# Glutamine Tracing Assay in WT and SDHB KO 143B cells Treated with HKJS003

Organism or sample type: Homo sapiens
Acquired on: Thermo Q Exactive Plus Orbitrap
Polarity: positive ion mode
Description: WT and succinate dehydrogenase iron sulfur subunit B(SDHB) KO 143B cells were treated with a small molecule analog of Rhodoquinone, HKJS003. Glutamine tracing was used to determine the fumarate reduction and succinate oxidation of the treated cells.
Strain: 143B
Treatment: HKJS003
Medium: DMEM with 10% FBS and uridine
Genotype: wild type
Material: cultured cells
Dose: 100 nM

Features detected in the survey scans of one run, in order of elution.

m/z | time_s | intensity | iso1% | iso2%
269.088 | 343 | 1.0e5 | - | -
209.154 | 343 | 6.0e4 | - | -
115.076 | 343 | 6.0e4 | - | -
610.184 | 343 | 5.7e4 | - | -
377.326 | 343 | 4.5e4 | - | -
72.045 | 343 | 3.7e4 | - | -
132.095 | 345 | 2.2e5 | - | -
132.094 | 345 | 1.2e5 | - | -
391.284 | 345 | 1.2e5 | - | -
132.053 | 345 | 9.8e4 | - | -
105.045 | 345 | 9.5e4 | - | -
132.090 | 345 | 9.2e4 | - | -
106.087 | 345 | 8.2e4 | - | -
209.069 | 345 | 8.0e4 | - | -
337.073 | 345 | 6.2e4 | - | -
164.070 | 345 | 5.7e4 | - | -
97.065 | 345 | 5.4e4 | - | -
118.070 | 345 | 5.3e4 | - | -
142.123 | 346 | 1.1e5 | - | -
118.094 | 346 | 1.1e5 | - | -
153.058 | 346 | 1.0e5 | - | -
118.045 | 346 | 9.1e4 | - | -
172.170 | 346 | 8.3e4 | - | -
118.099 | 346 | 8.0e4 | - | -
786.600 | 346 | 7.4e4 | - | -
167.107 | 346 | 7.3e4 | - | -
300.121 | 346 | 6.6e4 | - | -
686.201 | 346 | 6.6e4 | - | -
150.071 | 346 | 5.9e4 | - | -
130.154 | 346 | 5.4e4 | - | -
85.029 | 347 | 2.0e5 | - | -
140.068 | 347 | 1.7e5 | - | -
172.040 | 347 | 1.7e5 | - | -
206.095 | 347 | 7.9e4 | - | -
181.122 | 347 | 7.9e4 | - | -
253.129 | 347 | 7.8e4 | - | -
170.118 | 347 | 5.8e4 | - | -
303.122 | 347 | 5.7e4 | - | -
127.073 | 347 | 5.4e4 | - | -
388.254 | 347 | 5.3e4 | - | -
101.060 | 347 | 4.8e4 | - | -
81.070 | 347 | 3.9e4 | - | -
194.022 | 349 | 4.6e5 | - | -
81.045 | 349 | 2.7e5 | - | -
105.050 | 349 | 1.1e5 | - | -
105.037 | 349 | 8.3e4 | - | -
280.139 | 349 | 8.1e4 | - | -
377.011 | 349 | 6.4e4 | - | -
574.129 | 349 | 6.1e4 | - | -
191.085 | 349 | 6.0e4 | - | -
115.021 | 349 | 4.8e4 | - | -
144.081 | 350 | 2.8e5 | - | -
134.031 | 350 | 1.5e5 | - | -
85.011 | 350 | 7.7e4 | - | -
105.001 | 350 | 6.7e4 | - | -
100.022 | 350 | 6.1e4 | - | -
365.207 | 350 | 4.0e4 | - | -
87.027 | 352 | 4.3e5 | - | -
159.092 | 352 | 4.0e5 | - | -
118.066 | 352 | 3.7e5 | - | -
243.053 | 352 | 2.0e5 | - | -
118.092 | 352 | 1.8e5 | - | -
234.054 | 352 | 9.0e4 | - | -
135.060 | 352 | 6.5e4 | - | -
445.165 | 352 | 6.0e4 | - | -
228.036 | 352 | 5.1e4 | - | -
132.081 | 353 | 2.3e5 | - | -
248.149 | 353 | 1.8e5 | - | -
170.060 | 353 | 1.3e5 | - | -
211.069 | 353 | 9.5e4 | - | -
205.108 | 353 | 7.5e4 | - | -
252.049 | 353 | 6.9e4 | - | -
154.098 | 353 | 5.8e4 | - | -
420.094 | 353 | 5.1e4 | - | -
139.098 | 353 | 4.0e4 | - | -
365.055 | 353 | 3.8e4 | - | -
140.126 | 353 | 3.6e4 | - | -
169.097 | 353 | 3.3e4 | - | -
178.074 | 355 | 2.4e5 | - | -
220.087 | 355 | 1.5e5 | - | -
253.119 | 355 | 7.3e4 | - | -
186.149 | 355 | 6.4e4 | - | -
130.065 | 355 | 6.3e4 | - | -
275.102 | 355 | 4.8e4 | - | -
244.098 | 355 | 4.3e4 | - | -
185.129 | 355 | 4.3e4 | - | -
167.093 | 355 | 4.1e4 | - | -
134.071 | 355 | 3.9e4 | - | -
172.061 | 355 | 3.6e4 | - | -
138.066 | 355 | 3.4e4 | - | -
190.032 | 355 | 3.4e4 | - | -
189.087 | 356 | 1.8e5 | - | -
220.133 | 356 | 6.1e4 | - | -
180.081 | 356 | 5.9e4 | - | -
188.129 | 356 | 4.9e4 | - | -
250.156 | 356 | 3.8e4 | - | -
140.054 | 358 | 2.2e5 | - | -
265.035 | 358 | 7.2e4 | - | -
156.113 | 358 | 3.4e4 | - | -
237.196 | 358 | 3.1e4 | - | -
227.201 | 358 | 2.8e4 | - | -
212.020 | 358 | 2.5e4 | - | -
192.024 | 359 | 1.9e5 | - | -
194.031 | 359 | 7.7e4 | - | -
160.108 | 359 | 6.7e4 | - | -
234.015 | 359 | 6.5e4 | - | -
176.038 | 359 | 6.5e4 | - | -
142.098 | 359 | 3.5e4 | - | -
227.064 | 360 | 6.9e4 | - | -
93.045 | 360 | 5.2e4 | - | -
286.661 | 360 | 5.1e4 | - | -
134.081 | 360 | 3.7e4 | - | -
246.152 | 360 | 3.6e4 | - | -
149.060 | 360 | 3.4e4 | - | -
104.037 | 360 | 3.3e4 | - | -
74.095 | 362 | 6.3e4 | - | -
120.066 | 362 | 3.0e4 | - | -
319.284 | 362 | 2.7e4 | - | -
121.040 | 363 | 1.7e5 | - | -
186.113 | 363 | 4.7e4 | - | -
132.166 | 363 | 4.5e4 | - | -
339.264 | 363 | 2.4e4 | - | -
119.016 | 365 | 5.4e4 | - | -
152.071 | 365 | 4.0e4 | - | -
167.082 | 365 | 3.6e4 | - | -
293.115 | 365 | 2.8e4 | - | -
198.113 | 365 | 2.6e4 | - | -
138.055 | 366 | 2.2e5 | - | -
271.133 | 366 | 8.2e4 | - | -
237.087 | 366 | 6.3e4 | - | -
512.416 | 366 | 3.4e4 | - | -
220.170 | 366 | 3.2e4 | - | -
115.964 | 366 | 2.9e4 | - | -
163.123 | 366 | 2.8e4 | - | -
97.065 | 366 | 2.7e4 | - | -
220.206 | 366 | 2.6e4 | - | -
113.048 | 368 | 2.1e5 | - | -
178.086 | 368 | 1.4e5 | - | -
228.098 | 368 | 1.3e5 | - | -
282.049 | 368 | 1.2e5 | - | -
245.090 | 368 | 9.1e4 | - | -
215.158 | 368 | 3.4e4 | - | -
468.390 | 368 | 3.2e4 | - | -
186.076 | 368 | 2.7e4 | - | -
222.098 | 368 | 2.5e4 | - | -
133.064 | 368 | 2.5e4 | - | -
244.093 | 369 | 3.9e5 | 13 | -
78.956 | 369 | 5.2e4 | - | -
487.179 | 369 | 3.7e4 | - | -
168.066 | 369 | 3.6e4 | - | -
207.018 | 369 | 3.6e4 | - | -
157.061 | 371 | 1.4e5 | - | -
267.072 | 371 | 8.8e4 | - | -
184.072 | 371 | 5.9e4 | - | -
105.070 | 371 | 2.8e4 | - | -
165.071 | 371 | 2.8e4 | - | -
158.081 | 371 | 2.7e4 | - | -
135.081 | 371 | 2.4e4 | - | -
137.108 | 371 | 2.4e4 | - | -
166.065 | 372 | 7.7e4 | - | -
150.078 | 372 | 6.7e4 | - | -
130.154 | 372 | 6.4e4 | - | -
322.187 | 372 | 4.8e4 | - | -
200.165 | 372 | 3.5e4 | - | -
314.269 | 372 | 3.0e4 | - | -
324.217 | 372 | 2.7e4 | - | -
122.007 | 373 | 6.1e4 | - | -
205.119 | 373 | 5.1e4 | - | -
168.138 | 373 | 3.6e4 | - | -
400.888 | 373 | 3.2e4 | - | -
144.928 | 375 | 2.2e5 | - | -
186.944 | 375 | 5.9e4 | - | -
205.138 | 375 | 4.6e4 | - | -
198.017 | 375 | 4.6e4 | - | -
283.130 | 375 | 4.3e4 | - | -
168.946 | 375 | 4.0e4 | - | -
140.959 | 375 | 3.8e4 | - | -
166.975 | 375 | 3.4e4 | - | -
263.082 | 375 | 2.9e4 | - | -
180.138 | 375 | 2.7e4 | - | -
139.018 | 376 | 2.1e5 | - | -
170.118 | 376 | 1.8e5 | - | -
158.986 | 376 | 1.2e5 | - | -
188.105 | 376 | 5.2e4 | - | -
255.195 | 376 | 4.7e4 | - | -
367.144 | 376 | 4.5e4 | - | -
234.918 | 376 | 3.7e4 | - | -
180.045 | 376 | 3.6e4 | - | -
142.134 | 376 | 3.4e4 | - | -
275.091 | 376 | 3.4e4 | - | -
206.190 | 376 | 2.7e4 | - | -
226.012 | 376 | 2.6e4 | - | -
177.114 | 376 | 2.5e4 | - | -
164.930 | 376 | 2.5e4 | - | -
194.048 | 378 | 3.7e5 | 9 | -
187.108 | 378 | 2.4e5 | 17 | -
182.048 | 378 | 1.6e5 | - | -
238.012 | 378 | 7.0e4 | - | -
146.027 | 378 | 6.6e4 | - | -
192.125 | 378 | 6.5e4 | - | -
120.973 | 378 | 5.2e4 | - | -
158.027 | 378 | 4.7e4 | - | -
296.052 | 378 | 2.9e4 | - | -
172.147 | 378 | 2.1e4 | - | -
255.232 | 378 | 2.0e4 | - | -
204.134 | 379 | 3.4e5 | - | -
212.033 | 379 | 6.5e4 | - | -
130.155 | 379 | 5.9e4 | - | -
560.471 | 379 | 5.5e4 | - | -
424.363 | 379 | 4.3e4 | - | -
237.196 | 379 | 3.6e4 | - | -
536.373 | 379 | 3.4e4 | - | -
160.902 | 379 | 3.1e4 | - | -
405.200 | 381 | 5.3e4 | - | -
398.174 | 381 | 3.4e4 | - | -
301.142 | 381 | 3.1e4 | - | -
264.125 | 381 | 3.0e4 | - | -
288.228 | 382 | 6.5e4 | - | -
220.041 | 382 | 5.3e4 | - | -
236.149 | 382 | 4.4e4 | - | -
268.014 | 382 | 3.7e4 | - | -
114.055 | 382 | 3.2e4 | - | -
196.044 | 382 | 2.4e4 | - | -
148.097 | 384 | 3.6e5 | - | -
221.075 | 384 | 1.3e5 | - | -
105.045 | 384 | 7.6e4 | - | -
154.990 | 384 | 5.1e4 | - | -
74.024 | 384 | 5.0e4 | - | -
208.133 | 384 | 3.8e4 | - | -
341.182 | 384 | 3.5e4 | - | -
439.382 | 384 | 3.2e4 | - | -
272.186 | 384 | 2.7e4 | - | -
237.185 | 384 | 2.5e4 | - | -
205.146 | 385 | 1.4e5 | - | -
204.087 | 385 | 8.5e4 | - | -
193.122 | 385 | 5.6e4 | - | -
163.112 | 385 | 4.9e4 | - | -
143.118 | 385 | 4.5e4 | - | -
154.134 | 385 | 4.0e4 | - | -
216.049 | 385 | 3.7e4 | - | -
81.070 | 385 | 3.5e4 | - | -
97.065 | 385 | 2.9e4 | - | -
194.154 | 385 | 2.3e4 | - | -
203.139 | 387 | 4.4e5 | 11 | -
244.079 | 387 | 3.6e5 | - | -
202.043 | 387 | 1.6e5 | - | -
127.050 | 387 | 1.3e5 | - | -
247.083 | 387 | 8.6e4 | - | -
319.109 | 387 | 6.3e4 | - | -
274.045 | 387 | 6.3e4 | - | -
174.039 | 387 | 5.7e4 | - | -
199.133 | 387 | 4.0e4 | - | -
178.036 | 387 | 3.3e4 | - | -
101.060 | 387 | 3.1e4 | - | -
432.280 | 387 | 2.8e4 | - | -
288.203 | 388 | 2.4e5 | - | -
194.085 | 388 | 1.6e5 | - | -
258.072 | 388 | 1.4e5 | - | -
196.064 | 388 | 1.1e5 | - | -
418.178 | 388 | 8.2e4 | - | -
194.103 | 388 | 7.7e4 | - | -
267.158 | 388 | 7.0e4 | - | -
198.124 | 388 | 6.6e4 | - | -
175.023 | 388 | 3.9e4 | - | -
150.128 | 388 | 3.5e4 | - | -
135.081 | 388 | 3.0e4 | - | -
168.069 | 388 | 2.8e4 | - | -
147.162 | 388 | 2.3e4 | - | -
129.103 | 389 | 3.3e5 | - | -
118.092 | 389 | 1.9e5 | - | -
245.076 | 389 | 1.8e5 | - | -
301.111 | 389 | 1.4e5 | - | -
217.118 | 389 | 1.2e5 | - | -
257.074 | 389 | 9.9e4 | - | -
396.196 | 389 | 9.2e4 | - | -
105.045 | 389 | 7.9e4 | - | -
373.138 | 389 | 7.3e4 | - | -
72.084 | 389 | 6.9e4 | - | -
227.114 | 389 | 5.7e4 | - | -
341.104 | 389 | 5.7e4 | - | -
152.107 | 389 | 5.3e4 | - | -
336.120 | 389 | 4.9e4 | - | -
178.024 | 389 | 4.7e4 | - | -
238.086 | 389 | 4.5e4 | - | -
163.047 | 389 | 4.5e4 | - | -
186.076 | 389 | 4.4e4 | - | -
500.297 | 389 | 4.2e4 | - | -
221.092 | 389 | 4.2e4 | - | -
260.053 | 389 | 4.1e4 | - | -
161.096 | 389 | 3.7e4 | - | -
170.129 | 389 | 3.6e4 | - | -
220.170 | 389 | 3.3e4 | - | -
158.081 | 389 | 2.7e4 | - | -
298.161 | 391 | 2.1e5 | 28 | -
374.214 | 391 | 1.7e5 | - | -
158.118 | 391 | 1.2e5 | - | -
313.067 | 391 | 9.0e4 | - | -
351.143 | 391 | 4.4e4 | - | -
289.274 | 391 | 3.6e4 | - | -
245.082 | 391 | 3.3e4 | - | -
132.105 | 391 | 3.2e4 | - | -
150.055 | 391 | 2.8e4 | - | -
84.081 | 392 | 2.9e5 | - | -
80.050 | 392 | 2.5e5 | - | -
222.116 | 392 | 1.3e5 | - | -
257.057 | 392 | 1.0e5 | - | -
106.053 | 392 | 8.6e4 | - | -
356.218 | 392 | 8.4e4 | - | -
314.139 | 392 | 5.7e4 | - | -
126.055 | 392 | 4.6e4 | - | -
314.269 | 392 | 4.0e4 | - | -
252.144 | 392 | 3.9e4 | - | -
240.142 | 392 | 3.7e4 | - | -
258.054 | 392 | 3.7e4 | - | -
269.248 | 392 | 3.7e4 | - | -
176.092 | 392 | 3.4e4 | - | -
127.074 | 392 | 2.9e4 | - | -
222.109 | 394 | 2.4e5 | - | -
320.143 | 394 | 1.8e5 | - | -
140.068 | 394 | 1.5e5 | - | -
291.085 | 394 | 1.1e5 | - | -
257.124 | 394 | 1.1e5 | - | -
256.059 | 394 | 9.6e4 | - | -
117.068 | 394 | 9.0e4 | - | -
263.135 | 394 | 7.5e4 | - | -
279.116 | 394 | 5.4e4 | - | -
314.065 | 394 | 5.2e4 | - | -
658.510 | 394 | 4.9e4 | - | -
180.102 | 394 | 4.6e4 | - | -
315.062 | 394 | 4.0e4 | - | -
226.176 | 394 | 3.5e4 | - | -
148.993 | 394 | 2.3e4 | - | -
118.082 | 395 | 3.5e5 | - | -
270.145 | 395 | 5.7e4 | - | -
145.097 | 395 | 5.6e4 | - | -
203.077 | 395 | 5.3e4 | - | -
83.086 | 395 | 4.1e4 | - | -
156.150 | 395 | 4.0e4 | - | -
261.145 | 395 | 3.9e4 | - | -
178.127 | 395 | 3.1e4 | - | -
74.095 | 397 | 9.1e4 | - | -
118.069 | 397 | 5.6e4 | - | -
300.202 | 397 | 5.4e4 | - | -
224.106 | 397 | 3.9e4 | - | -
198.113 | 397 | 3.0e4 | - | -
152.057 | 398 | 2.5e5 | - | -
284.099 | 398 | 2.1e5 | - | -
322.055 | 398 | 1.8e5 | - | -
182.092 | 398 | 1.0e5 | - | -
141.102 | 398 | 6.1e4 | - | -
297.243 | 398 | 5.7e4 | - | -
166.123 | 398 | 5.5e4 | - | -
142.948 | 398 | 5.3e4 | - | -
152.071 | 398 | 4.2e4 | - | -
113.035 | 398 | 4.1e4 | - | -
337.144 | 398 | 3.4e4 | - | -
468.390 | 398 | 2.8e4 | - | -
133.080 | 400 | 4.8e4 | - | -
89.060 | 400 | 4.4e4 | - | -
185.117 | 400 | 3.9e4 | - | -
230.175 | 400 | 3.4e4 | - | -
206.154 | 400 | 2.4e4 | - | -
180.045 | 401 | 4.1e4 | - | -
215.158 | 401 | 4.0e4 | - | -
215.139 | 401 | 3.5e4 | - | -
131.165 | 401 | 3.2e4 | - | -
119.084 | 403 | 3.5e5 | - | -
156.102 | 403 | 2.7e5 | - | -
116.066 | 403 | 2.6e5 | - | -
119.074 | 403 | 2.0e5 | - | -
122.095 | 403 | 6.8e4 | - | -
213.149 | 403 | 6.4e4 | - | -
234.185 | 403 | 5.7e4 | - | -
760.221 | 403 | 5.0e4 | - | -
220.093 | 403 | 4.6e4 | - | -
264.125 | 403 | 4.5e4 | - | -
124.113 | 403 | 4.0e4 | - | -
185.165 | 403 | 4.0e4 | - | -
319.055 | 403 | 3.6e4 | - | -
259.190 | 403 | 3.5e4 | - | -
156.991 | 404 | 2.5e5 | - | -
160.035 | 404 | 2.3e5 | - | -
165.052 | 404 | 1.0e5 | - | -
144.175 | 404 | 4.8e4 | - | -
232.170 | 404 | 4.6e4 | - | -
339.264 | 404 | 4.1e4 | - | -
116.081 | 405 | 1.0e5 | - | -
74.095 | 405 | 9.6e4 | - | -
116.060 | 405 | 9.2e4 | - | -
143.118 | 405 | 6.0e4 | - | -
121.101 | 405 | 4.1e4 | - | -
202.108 | 405 | 4.0e4 | - | -
327.158 | 407 | 1.3e5 | - | -
193.095 | 407 | 9.2e4 | - | -
363.090 | 407 | 7.0e4 | - | -
154.123 | 407 | 5.1e4 | - | -
332.175 | 407 | 5.0e4 | - | -
202.144 | 407 | 3.8e4 | - | -
216.160 | 407 | 3.0e4 | - | -
71.063 | 408 | 3.9e5 | - | -
